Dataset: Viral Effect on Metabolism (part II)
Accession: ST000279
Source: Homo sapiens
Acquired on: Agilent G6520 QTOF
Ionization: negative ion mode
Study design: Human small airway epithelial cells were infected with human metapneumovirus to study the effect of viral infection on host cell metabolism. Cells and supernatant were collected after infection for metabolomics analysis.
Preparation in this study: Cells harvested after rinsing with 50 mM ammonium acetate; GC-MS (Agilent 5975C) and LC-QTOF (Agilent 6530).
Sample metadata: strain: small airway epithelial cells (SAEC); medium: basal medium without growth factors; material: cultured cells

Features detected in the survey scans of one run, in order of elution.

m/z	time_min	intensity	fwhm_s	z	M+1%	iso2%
372.111	31.14	1.2e3	63	-	-	-
352.037	31.16	2.3e3	83	-	-	-
344.990	31.16	1.8e3	8	-	-	-
230.993	31.17	3.4e3	30	-	-	-
248.052	31.17	2.2e3	47	-	-	-
443.090	31.19	1.2e3	57	-	-	-
326.026	31.19	1.2e3	14	-	-	-
195.037	31.22	1.7e3	20	-	-	-
208.935	31.22	1.5e3	51	-	-	-
257.044	31.22	1.2e3	28	-	-	-
235.047	31.26	1.2e3	5	-	-	-
369.102	31.27	1.5e3	39	-	-	-
325.184	31.31	1.8e3	224	-	-	-
234.050	31.32	2.0e3	12	-	-	-
287.099	31.32	1.5e3	23	-	-	-
132.013	31.32	1.3e3	102	-	-	-
291.101	31.34	2.3e3	118	-	-	-
352.091	31.34	1.4e3	18	-	-	-
116.999	31.37	1.4e3	29	-	-	-
254.075	31.37	1.3e3	17	-	-	-
301.071	31.42	1.2e3	62	-	-	-
194.940	31.44	2.3e3	209	-	-	-
449.285	31.46	1.4e3	23	-	-	-
230.989	31.49	3.4e3	7	-	-	-
289.074	31.49	1.2e3	10	-	-	-
194.057	31.54	1.8e3	251	-	-	-
263.103	31.56	1.6e3	36	-	-	-
366.053	31.56	1.6e3	185	-	-	-
210.920	31.56	1.4e3	14	-	-	-
271.027	31.57	3.5e3	60	-	-	-
397.136	31.57	1.6e3	92	-	-	-
156.952	31.59	1.3e3	5	-	-	-
461.294	31.62	1.5e3	12	-	-	-
446.269	31.62	1.3e3	16	-	-	-
361.190	31.64	1.4e3	84	-	-	-
352.087	31.66	1.3e3	14	-	-	-
327.019	31.69	2.2e3	16	-	-	-
365.261	31.69	1.6e3	16	-	-	-
230.992	31.71	3.7e3	29	-	-	-
186.976	31.71	1.4e3	37	-	-	-
473.280	31.71	1.2e3	12	-	-	-
377.189	31.72	1.3e3	44	-	-	-
221.034	31.74	1.2e3	8	-	-	-
327.016	31.76	2.3e3	168	-	-	-
271.026	31.84	3.1e3	41	-	-	-
263.099	31.84	1.6e3	14	-	-	-
459.308	31.84	1.5e3	35	-	-	-
383.124	31.84	1.3e3	13	-	-	-
372.107	31.86	1.3e3	10	-	-	-
287.046	31.89	1.3e3	18	-	-	-
449.287	31.89	1.2e3	28	-	-	-
248.057	31.92	1.9e3	7	-	-	-
307.014	31.94	2.3e3	25	-	-	-
248.054	31.96	2.3e3	13	-	-	-
434.286	31.97	1.4e3	37	-	-	-
244.984	31.97	1.3e3	18	-	-	-
255.027	31.99	3.4e3	398	-	-	-
473.289	32.01	1.4e3	10	-	-	-
208.937	32.02	1.7e3	11	-	-	-
276.050	32.02	1.5e3	46	-	-	-
254.073	32.04	1.3e3	29	-	-	-
156.951	32.04	1.3e3	20	-	-	-
372.112	32.04	1.2e3	7	-	-	-
341.025	32.06	1.6e3	7	-	-	-
277.053	32.06	1.5e3	22	-	-	-
286.048	32.06	1.5e3	14	-	-	-
257.045	32.06	1.4e3	73	-	-	-
194.986	32.06	1.3e3	21	-	-	-
423.097	32.06	1.3e3	44	-	-	-
254.023	32.09	1.4e3	153	-	-	-
261.126	32.09	1.2e3	42	-	-	-
287.101	32.11	1.5e3	74	-	-	-
383.118	32.16	1.6e3	41	-	-	-
263.042	32.17	3.3e3	60	1	15	-
365.255	32.19	1.5e3	24	-	-	-
248.052	32.22	1.9e3	19	-	-	-
473.284	32.22	1.4e3	49	-	-	-
434.293	32.22	1.2e3	10	-	-	-
116.999	32.24	1.5e3	90	-	-	-
235.044	32.26	1.7e3	43	-	-	-
372.108	32.26	1.2e3	28	-	-	-
263.104	32.27	1.2e3	7	-	-	-
277.053	32.31	1.3e3	14	-	-	-
234.049	32.36	2.3e3	79	-	-	-
156.950	32.36	1.3e3	8	-	-	-
287.099	32.39	1.2e3	9	-	-	-
423.094	32.41	1.4e3	20	-	-	-
334.143	32.42	1.9e3	94	-	-	-
129.092	32.42	1.3e3	88	-	-	-
352.087	32.44	1.3e3	41	-	-	-
145.033	32.49	1.3e3	81	-	-	-
372.113	32.49	1.2e3	16	-	-	-
195.040	32.51	1.6e3	19	-	-	-
208.934	32.51	1.4e3	36	-	-	-
248.057	32.52	1.7e3	11	-	-	-
383.120	32.54	1.6e3	63	-	-	-
263.103	32.54	1.5e3	11	-	-	-
174.956	32.56	1.8e3	21	-	-	-
194.986	32.56	1.3e3	31	-	-	-
316.064	32.56	1.2e3	40	-	-	-
390.249	32.57	1.2e3	59	-	-	-
365.261	32.62	1.5e3	18	-	-	-
345.001	32.62	1.3e3	8	-	-	-
196.999	32.64	1.8e3	9	-	-	-
287.101	32.64	1.3e3	13	-	-	-
449.281	32.64	1.3e3	39	-	-	-
397.133	32.66	1.6e3	27	-	-	-
188.940	32.72	1.3e3	28	-	-	-
234.051	32.74	1.7e3	7	-	-	-
235.046	32.74	1.4e3	15	-	-	-
156.953	32.76	1.6e3	13	-	-	-
287.044	32.76	1.4e3	40	-	-	-
269.044	32.79	2.1e3	121	-	-	-
289.074	32.81	1.3e3	39	-	-	-
195.040	32.81	1.2e3	6	-	-	-
344.993	32.82	1.3e3	15	-	-	-
134.974	32.84	1.3e3	77	-	-	-
261.057	32.86	2.0e3	130	-	-	-
237.092	32.87	1.3e3	22	-	-	-
263.101	32.89	1.6e3	20	-	-	-
365.257	32.91	1.5e3	21	-	-	-
271.026	32.92	2.9e3	75	-	-	-
369.101	32.92	1.4e3	53	-	-	-
263.043	32.96	2.9e3	70	-	-	-
194.056	32.97	1.7e3	133	-	-	-
352.091	32.99	1.3e3	28	-	-	-
204.913	33.01	1.3e3	28	-	-	-
263.100	33.02	1.4e3	18	-	-	-
196.997	33.04	1.9e3	33	-	-	-
156.950	33.04	1.2e3	18	-	-	-
291.103	33.07	1.8e3	9	-	-	-
461.291	33.07	1.5e3	63	-	-	-
473.283	33.07	1.4e3	45	-	-	-
156.952	33.09	1.6e3	45	-	-	-
208.935	33.11	1.5e3	130	-	-	-
291.098	33.14	2.3e3	9	-	-	-
397.136	33.16	1.6e3	55	-	-	-
447.274	33.19	1.4e3	23	-	-	-
289.119	33.19	1.2e3	6	-	-	-
365.257	33.24	1.2e3	7	-	-	-
286.047	33.26	1.8e3	132	-	-	-
291.099	33.29	1.8e3	7	-	-	-
316.064	33.29	1.2e3	37	-	-	-
194.986	33.31	1.5e3	30	-	-	-
372.111	33.41	1.6e3	58	-	-	-
352.037	33.42	2.1e3	184	-	-	-
352.087	33.44	1.2e3	64	-	-	-
347.086	33.49	1.4e3	46	-	-	-
459.310	33.49	1.2e3	7	-	-	-
263.042	33.51	3.0e3	52	-	-	-
347.012	33.52	1.3e3	115	-	-	-
287.101	33.54	1.6e3	67	-	-	-
957.971	33.56	3.3e3	4	-	-	-
269.247	33.56	2.9e3	106	-	-	-
311.169	33.56	2.7e3	58	-	-	-
325.184	33.56	2.3e3	107	-	-	-
365.263	33.56	1.8e3	10	-	-	-
137.029	33.56	1.7e3	16	-	-	-
125.008	33.56	1.6e3	27	-	-	-
1174.218	33.56	1.5e3	6	-	-	-
883.000	33.56	1.5e3	6	-	-	-
254.219	33.56	1.4e3	8	-	-	-
279.234	33.56	1.4e3	7	-	-	-
297.150	33.56	1.3e3	12	-	-	-
267.231	33.56	1.3e3	15	-	-	-
367.358	33.56	1.3e3	7	-	-	-
941.004	33.56	1.2e3	7	-	-	-
248.053	33.59	2.2e3	74	-	-	-
194.988	33.59	1.3e3	11	-	-	-
447.271	33.62	1.6e3	43	-	-	-
276.049	33.66	1.5e3	70	-	-	-
176.983	33.66	1.3e3	192	-	-	-
475.297	33.67	1.3e3	105	-	-	-
344.992	33.69	1.5e3	62	-	-	-
174.958	33.71	2.0e3	77	-	-	-
196.995	33.71	1.7e3	48	-	-	-
334.145	33.74	1.6e3	22	-	-	-
195.040	33.74	1.3e3	15	-	-	-
423.099	33.76	1.3e3	108	-	-	-
369.101	33.76	1.2e3	13	-	-	-
235.043	33.77	1.6e3	52	-	-	-
391.086	33.77	1.2e3	34	-	-	-
276.051	33.81	1.3e3	15	-	-	-
289.075	33.81	1.3e3	60	-	-	-
237.092	33.81	1.2e3	30	-	-	-
383.120	33.82	1.4e3	101	-	-	-
263.100	33.82	1.4e3	12	-	-	-
397.138	33.82	1.3e3	16	-	-	-
254.024	33.82	1.2e3	40	-	-	-
262.073	33.86	1.8e3	9	-	-	-
366.052	33.86	1.5e3	82	-	-	-
210.920	33.89	1.4e3	14	-	-	-
271.024	33.91	2.3e3	17	-	-	-
347.086	33.91	1.3e3	42	-	-	-
183.008	33.94	1.4e3	28	-	-	-
461.290	33.94	1.3e3	88	-	-	-
254.074	33.97	1.3e3	48	-	-	-
248.052	34.01	1.9e3	11	-	-	-
194.056	34.01	1.8e3	21	-	-	-
318.151	34.02	1.5e3	23	-	-	-
